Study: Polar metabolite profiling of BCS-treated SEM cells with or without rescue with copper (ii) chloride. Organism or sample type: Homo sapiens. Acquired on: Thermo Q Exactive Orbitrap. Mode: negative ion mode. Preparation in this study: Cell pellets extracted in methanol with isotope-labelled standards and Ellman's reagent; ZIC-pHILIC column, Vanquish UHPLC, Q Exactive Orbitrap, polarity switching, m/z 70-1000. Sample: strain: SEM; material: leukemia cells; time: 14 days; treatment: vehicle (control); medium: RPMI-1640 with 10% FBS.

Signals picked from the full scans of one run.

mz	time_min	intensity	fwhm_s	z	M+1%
136.040	7.43	1.7e5	37	-	-
180.989	7.43	1.5e5	30	-	-
366.970	7.43	1.3e5	10	-	-
183.103	7.43	1.3e5	37	-	-
72.993	7.43	1.1e5	12	-	-
149.046	7.45	4.4e5	21	-	-
286.970	7.45	4.4e5	22	-	-
566.967	7.45	2.4e5	16	1	40
183.030	7.45	1.8e5	34	-	-
125.011	7.45	1.5e5	21	-	-
249.171	7.45	1.3e5	53	-	-
103.040	7.45	1.0e5	15	-	-
91.022	7.48	1.9e6	59	-	-
227.020	7.48	5.0e5	13	-	-
272.041	7.48	3.5e5	17	1	14
301.069	7.48	2.8e5	18	1	19
133.087	7.48	1.3e5	33	-	-
193.035	7.48	1.1e5	10	-	-
278.069	7.48	1.0e5	10	-	-
167.058	7.48	9.9e4	9	-	-
304.048	7.48	9.7e4	18	-	-
345.083	7.50	3.4e5	18	-	-
95.980	7.50	3.7e5	55	-	-
185.112	7.50	2.9e5	58	-	-
96.977	7.50	2.6e5	58	-	-
151.051	7.50	1.9e5	19	-	-
121.041	7.50	1.2e5	15	-	-
207.024	7.50	1.2e5	28	-	-
186.041	7.50	9.9e4	24	-	-
416.947	7.53	4.7e5	46	-	-
356.999	7.53	3.9e5	40	1	17
169.000	7.53	3.1e5	50	-	-
145.051	7.53	2.2e5	59	-	-
235.170	7.53	2.1e5	58	-	-
127.040	7.53	1.5e5	37	-	-
223.009	7.53	1.4e5	16	-	-
155.071	7.53	1.1e5	39	-	-
182.989	7.53	1.0e5	15	-	-
146.046	7.53	1.0e5	10	-	-
291.072	7.55	3.0e5	44	-	-
235.046	7.55	6.0e5	19	-	-
93.034	7.55	3.4e5	56	-	-
185.082	7.55	2.8e5	46	-	-
202.049	7.55	1.9e5	13	-	-
137.024	7.55	1.6e5	39	-	-
261.149	7.55	1.3e5	53	-	-
92.022	7.55	1.1e5	36	-	-
149.010	7.55	1.1e5	13	-	-
111.045	7.55	1.1e5	22	-	-
165.019	7.58	6.1e5	58	-	-
189.091	7.58	3.1e5	13	-	-
281.248	7.58	1.6e5	52	-	-
199.098	7.58	1.5e5	40	-	-
162.041	7.60	5.4e5	30	-	-
187.073	7.60	3.8e5	12	-	-
187.025	7.60	3.7e5	24	-	-
142.015	7.60	3.2e5	28	-	-
212.076	7.60	2.7e5	16	-	-
139.051	7.60	2.7e5	16	-	-
249.062	7.60	2.4e5	42	-	-
335.001	7.60	2.3e5	9	-	-
141.019	7.60	1.9e5	25	-	-
249.150	7.60	1.5e5	56	-	-
154.947	7.60	1.4e5	36	-	-
169.062	7.60	1.3e5	19	-	-
343.967	7.60	1.1e5	37	-	-
193.008	7.60	1.1e5	28	-	-
102.020	7.60	1.0e5	31	-	-
355.068	7.62	1.7e5	14	-	-
215.020	7.63	8.7e5	21	-	-
198.954	7.63	1.9e5	28	-	-
426.079	7.63	1.9e5	9	-	-
313.021	7.63	1.7e5	13	-	-
204.088	7.63	1.5e5	16	-	-
201.113	7.63	1.3e5	30	-	-
183.041	7.63	1.1e5	15	-	-
308.991	7.63	9.6e4	10	-	-
784.155	7.65	3.2e5	10	-	-
193.072	7.65	2.0e5	12	-	-
258.921	7.65	1.9e5	21	-	-
141.092	7.65	1.2e5	31	-	-
387.058	7.68	2.6e5	20	-	-
177.092	7.68	1.3e5	16	-	-
169.098	7.68	1.3e5	18	-	-
313.057	7.70	5.8e5	15	1	15
323.062	7.70	9.3e5	24	1	14
317.052	7.70	6.0e5	19	1	13
185.057	7.70	5.6e5	19	-	-
172.958	7.70	4.2e5	28	-	-
144.030	7.70	3.2e5	40	-	-
215.067	7.70	3.0e5	19	-	-
371.987	7.70	1.6e5	16	-	-
185.987	7.70	1.4e5	25	-	-
185.118	7.70	1.3e5	55	-	-
334.996	7.70	1.3e5	15	-	-
277.944	7.70	1.3e5	30	-	-
110.025	7.70	1.2e5	24	-	-
185.009	7.70	1.1e5	9	-	-
149.010	7.70	1.0e5	10	-	-
339.835	7.72	1.4e5	8	-	-
166.054	7.73	1.3e6	55	-	-
341.833	7.73	2.3e5	9	-	-
411.955	7.73	2.0e5	15	1	25
205.035	7.73	1.6e5	27	-	-
154.015	7.73	1.6e5	40	-	-
216.051	7.73	1.4e5	25	-	-
245.043	7.73	1.4e5	7	-	-
157.014	7.73	1.0e5	19	-	-
163.113	7.75	2.4e5	51	-	-
151.997	7.75	2.4e5	15	-	-
394.944	7.75	2.2e5	15	-	-
316.981	7.75	2.0e5	18	-	-
223.029	7.75	1.7e5	46	-	-
294.010	7.75	1.5e5	16	-	-
113.061	7.75	1.1e5	27	-	-
325.998	7.75	1.0e5	15	-	-
188.039	7.75	1.0e5	7	-	-
204.051	7.78	4.2e5	25	-	-
78.919	7.78	1.6e5	10	-	-
80.917	7.78	1.4e5	10	-	-
144.111	7.78	1.4e5	55	-	-
161.046	7.78	1.1e5	37	-	-
357.083	7.78	1.0e5	31	1	12
199.134	7.78	1.0e5	34	-	-
99.045	7.78	9.8e4	24	-	-
343.068	7.80	4.2e5	14	-	-
295.885	7.80	3.0e5	6	-	-
297.883	7.80	2.6e5	6	-	-
323.079	7.80	2.4e5	10	-	-
280.983	7.80	1.8e5	13	-	-
262.057	7.80	1.7e5	20	-	-
187.061	7.80	1.1e5	22	-	-
96.009	7.80	1.0e5	24	-	-
349.090	7.80	1.0e5	11	-	-
531.968	7.82	1.7e5	9	1	28
213.186	7.83	1.4e5	36	-	-
112.985	7.83	1.3e5	40	-	-
117.056	7.83	1.0e5	6	-	-
389.073	7.85	8.2e5	19	-	-
344.976	7.85	6.0e5	12	1	10
351.074	7.85	5.9e5	9	1	18
159.066	7.85	2.1e5	56	-	-
321.083	7.85	2.0e5	16	-	-
343.980	7.85	1.9e5	9	-	-
350.078	7.85	1.6e5	6	-	-
379.069	7.85	1.3e5	10	-	-
163.062	7.85	1.2e5	22	-	-
394.752	7.85	1.0e5	12	-	-
421.080	7.85	1.0e5	15	-	-
362.054	7.87	4.5e5	14	-	-
336.075	7.87	2.7e5	11	-	-
131.035	7.88	3.8e5	18	-	-
297.047	7.88	2.5e5	65	-	-
363.074	7.88	2.4e5	7	-	-
253.093	7.88	1.5e5	9	-	-
507.035	7.88	1.2e5	13	-	-
387.037	7.88	1.1e5	12	-	-
548.040	7.88	1.1e5	25	-	-
270.008	7.90	7.7e5	8	1	15
407.084	7.90	3.8e5	12	1	23
335.025	7.90	2.8e5	10	-	-
170.008	7.90	2.3e5	61	-	-
247.994	7.90	2.3e5	9	-	-
319.067	7.90	2.1e5	27	-	-
390.076	7.90	1.6e5	18	-	-
223.046	7.90	1.4e5	25	-	-
179.056	7.90	1.4e5	25	-	-
395.064	7.90	1.2e5	9	-	-
106.996	7.90	1.1e5	10	-	-
361.058	7.93	1.8e5	13	-	-
135.025	7.93	1.4e5	10	-	-
241.145	7.93	1.2e5	12	-	-
173.046	7.93	1.0e5	36	-	-
243.051	7.95	9.5e5	9	1	13
232.046	7.95	1.5e5	16	-	-
310.003	7.95	1.2e5	12	-	-
201.041	7.95	1.4e6	16	1	9
111.020	7.95	3.5e5	9	-	-
239.004	7.95	2.9e5	19	-	-
181.062	7.95	1.5e5	9	-	-
323.043	7.95	1.4e5	10	-	-
243.062	7.95	1.4e5	10	-	-
434.040	7.95	1.2e5	9	-	-
276.041	7.95	1.2e5	15	-	-
348.056	7.95	9.8e4	6	-	-
287.052	7.97	1.1e6	9	1	11
266.998	7.98	6.5e5	12	-	-
277.037	7.98	5.2e5	15	1	13
220.984	7.98	3.7e5	15	-	-
162.969	7.98	3.0e5	7	-	-
191.039	7.98	2.2e5	24	-	-
307.067	7.98	2.0e5	12	-	-
272.054	7.98	2.0e5	7	-	-
266.002	7.98	1.8e5	11	-	-
226.013	7.98	1.5e5	9	-	-
222.981	7.98	1.2e5	7	-	-
250.145	7.98	1.1e5	64	-	-
238.979	7.98	1.0e5	7	-	-
305.032	8.00	5.4e5	12	-	-
291.053	8.00	1.2e6	6	1	11
376.050	8.00	7.1e5	18	1	17
353.053	8.00	3.7e5	8	-	-
437.094	8.00	3.5e5	9	-	-
446.991	8.00	3.0e5	4	1	39
394.009	8.00	3.0e5	10	-	-
290.056	8.00	2.9e5	4	-	-
363.038	8.00	2.5e5	12	-	-
309.052	8.00	2.5e5	10	-	-
304.036	8.00	1.9e5	7	-	-
431.031	8.00	1.8e5	9	-	-
247.063	8.00	1.8e5	7	-	-
558.999	8.00	1.6e5	10	1	34
108.996	8.00	1.6e5	55	-	-
189.021	8.00	1.5e5	10	-	-
283.046	8.00	1.3e5	13	-	-
367.069	8.00	1.3e5	4	-	-
162.839	8.00	1.2e5	7	-	-
409.100	8.00	1.2e5	12	-	-
248.054	8.00	1.1e5	9	-	-
389.053	8.00	1.1e5	7	-	-
196.065	8.00	1.1e5	6	-	-
231.032	8.00	1.1e5	6	-	-
580.980	8.00	1.1e5	15	-	-
169.098	8.00	1.0e5	6	-	-
369.014	8.02	7.8e5	6	1	11
349.039	8.03	1.4e6	15	1	13
165.029	8.03	1.3e6	9	-	-
402.992	8.03	4.0e5	9	1	15
185.009	8.03	2.4e5	10	-	-
578.931	8.03	2.3e5	12	1	35
562.066	8.03	1.7e5	12	-	-
331.053	8.03	1.7e5	4	-	-
115.004	8.03	1.5e5	56	-	-
230.067	8.03	1.5e5	10	-	-
74.991	8.03	1.2e5	33	-	-
535.052	8.03	1.2e5	7	-	-
346.992	8.03	1.1e5	4	-	-
394.759	8.03	1.0e5	7	-	-
492.044	8.03	1.0e5	6	-	-
365.013	8.05	2.3e5	10	-	-
136.033	8.05	1.9e6	12	-	-
147.030	8.05	1.1e6	6	-	-
293.069	8.05	1.1e6	6	1	13
229.959	8.05	4.4e5	9	-	-
71.014	8.05	4.2e5	12	-	-
268.018	8.05	2.5e5	4	-	-
222.999	8.05	2.4e5	7	-	-
342.082	8.05	2.0e5	7	-	-
292.072	8.05	2.0e5	7	-	-
355.069	8.05	1.7e5	6	-	-
233.047	8.05	1.3e5	7	-	-
329.154	8.05	1.1e5	4	-	-
609.955	8.05	1.1e5	4	-	-
589.076	8.07	2.2e5	11	-	-
607.990	8.07	1.0e5	19	-	-
167.021	8.08	5.0e5	7	-	-
365.085	8.08	2.9e5	9	-	-
237.023	8.08	2.7e5	6	-	-
374.113	8.08	2.6e5	13	-	-
364.070	8.08	2.3e5	7	-	-
86.025	8.08	2.1e5	30	-	-
367.029	8.08	2.0e5	9	-	-
258.023	8.08	1.9e5	4	-	-
375.086	8.08	1.6e5	7	-	-
564.081	8.08	1.3e5	9	-	-
616.089	8.08	1.2e5	7	-	-
351.055	8.09	1.3e6	10	1	11
396.023	8.09	1.2e5	24	-	-
537.070	8.09	1.1e5	7	-	-
135.023	8.10	1.5e6	15	-	-
371.029	8.10	1.0e6	7	1	11
211.001	8.10	9.7e5	9	-	-
135.022	8.10	7.3e5	12	-	-
349.014	8.10	7.3e5	8	1	8
197.808	8.10	6.6e5	28	-	-
373.045	8.10	6.2e5	6	1	11
164.015	8.10	5.3e5	12	-	-
166.075	8.10	3.9e5	15	-	-
376.129	8.10	2.2e5	6	-	-
355.034	8.12	3.5e5	7	-	-
449.006	8.12	2.7e5	10	-	-
353.071	8.12	8.4e5	9	-	-
341.019	8.12	8.1e5	10	-	-
309.082	8.12	5.4e5	12	-	-
325.024	8.12	4.7e5	6	-	-
305.024	8.12	4.0e5	7	-	-
321.045	8.12	3.7e5	13	-	-
367.100	8.12	3.0e5	7	-	-
353.018	8.12	2.4e5	10	-	-
418.996	8.12	2.1e5	10	-	-
451.023	8.12	2.0e5	7	-	-
487.038	8.12	1.6e5	4	-	-
423.079	8.12	1.5e5	7	-	-
247.026	8.12	1.5e5	6	-	-
295.013	8.14	1.9e5	7	-	-
489.052	8.14	1.5e5	6	-	-
459.043	8.14	1.3e5	7	-	-
343.034	8.15	1.8e6	7	1	12
195.811	8.15	4.9e5	16	-	-
351.979	8.15	2.1e5	4	-	-
274.055	8.15	1.7e5	9	-	-
391.001	8.17	2.9e5	7	-	-
421.012	8.17	2.7e5	9	1	20
431.055	8.17	1.4e5	6	-	-
164.985	8.17	1.9e6	6	-	-
117.019	8.17	1.9e6	16	-	-
313.023	8.17	1.8e6	7	1	9
299.062	8.17	1.8e6	10	-	-
301.078	8.17	1.6e6	9	-	-
378.066	8.17	4.8e5	9	-	-
192.989	8.17	3.8e5	7	-	-
229.987	8.17	1.7e5	3	-	-
317.051	8.17	1.5e5	15	-	-
134.272	8.20	4.0e5	9	-	-
135.795	8.20	4.0e5	12	-	-
382.983	8.20	2.6e5	9	-	-
395.082	8.20	1.7e5	6	-	-
342.020	8.20	1.5e5	10	-	-
276.071	8.20	1.4e5	7	-	-
641.019	8.22	1.5e5	9	-	-
348.056	8.22	1.5e5	9	-	-
181.072	8.22	1.2e6	13	-	-
71.014	8.22	1.0e6	10	-	-
135.074	8.22	5.6e5	9	-	-
101.004	8.22	4.6e5	6	-	-
185.009	8.22	4.2e5	10	-	-
567.050	8.22	2.7e5	7	-	-
458.068	8.22	2.5e5	6	-	-
248.054	8.22	2.3e5	11	-	-
643.006	8.22	1.6e5	9	-	-
342.980	8.24	2.2e5	12	-	-
354.110	8.24	1.6e5	9	-	-
380.986	8.25	1.8e6	10	1	15
263.058	8.25	1.4e6	7	1	8
229.035	8.25	1.3e6	9	1	12
161.026	8.25	5.6e5	12	-	-
185.969	8.25	4.6e5	7	-	-
155.000	8.25	4.2e5	10	-	-
238.007	8.25	3.9e5	7	-	-
155.993	8.25	3.7e5	19	-	-
512.041	8.25	3.6e5	5	-	-
189.041	8.25	3.4e5	13	-	-
249.042	8.25	2.6e5	9	-	-
262.061	8.25	2.1e5	9	-	-
295.048	8.25	2.0e5	9	-	-
273.073	8.25	1.8e5	7	-	-
534.023	8.25	1.7e5	12	-	-
315.056	8.25	1.6e5	6	-	-
660.979	8.25	1.4e5	4	-	-
363.996	8.25	1.3e5	6	-	-
233.047	8.25	1.1e5	7	-	-
243.051	8.27	2.0e5	9	-	-
217.049	8.27	1.8e6	9	-	-
331.067	8.27	9.9e5	11	1	15
325.095	8.27	9.9e5	6	-	-
277.037	8.27	9.5e5	9	-	-
326.073	8.27	8.7e5	10	1	16
216.051	8.27	5.9e5	9	-	-
219.046	8.27	4.8e5	9	-	-
354.068	8.27	3.9e5	10	-	-
234.062	8.27	3.4e5	15	-	-
324.099	8.27	3.1e5	7	-	-
286.003	8.27	2.9e5	5	-	-
268.018	8.27	2.8e5	9	-	-
356.084	8.27	2.5e5	10	-	-
229.959	8.27	2.4e5	7	-	-
141.019	8.27	2.1e5	6	-	-
301.057	8.27	1.9e5	7	-	-
303.036	8.27	1.8e5	18	-	-
404.064	8.27	1.5e5	3	-	-
664.988	8.27	1.4e5	7	-	-
361.078	8.27	1.4e5	6	-	-
288.976	8.27	1.4e5	4	-	-
72.943	8.27	1.3e5	6	-	-
271.046	8.27	1.3e5	12	-	-
329.153	8.27	1.0e5	9	-	-
387.057	8.27	1.0e5	7	-	-
235.046	8.29	1.5e6	11	1	12
269.014	8.29	1.2e6	7	-	-
355.106	8.29	5.0e5	9	-	-
291.072	8.29	4.2e5	16	-	-
263.041	8.29	2.4e5	21	-	-
275.041	8.29	2.3e5	11	-	-
318.986	8.29	1.8e5	10	-	-
401.124	8.29	1.2e5	17	-	-
101.024	8.30	1.8e6	10	-	-
71.014	8.30	1.5e6	7	-	-
214.997	8.30	1.5e6	7	-	-
215.067	8.30	1.3e6	9	-	-
219.051	8.30	1.3e6	18	-	-
239.004	8.30	1.3e6	7	-	-
118.051	8.30	1.2e6	10	-	-
173.009	8.30	1.1e6	10	-	-
357.068	8.30	9.7e5	6	1	12
259.046	8.30	8.8e5	21	-	-
351.094	8.30	7.5e5	5	1	18
217.035	8.30	7.5e5	22	-	-
92.928	8.30	6.8e5	9	-	-
257.030	8.30	6.5e5	7	-	-
363.073	8.30	6.5e5	10	-	-
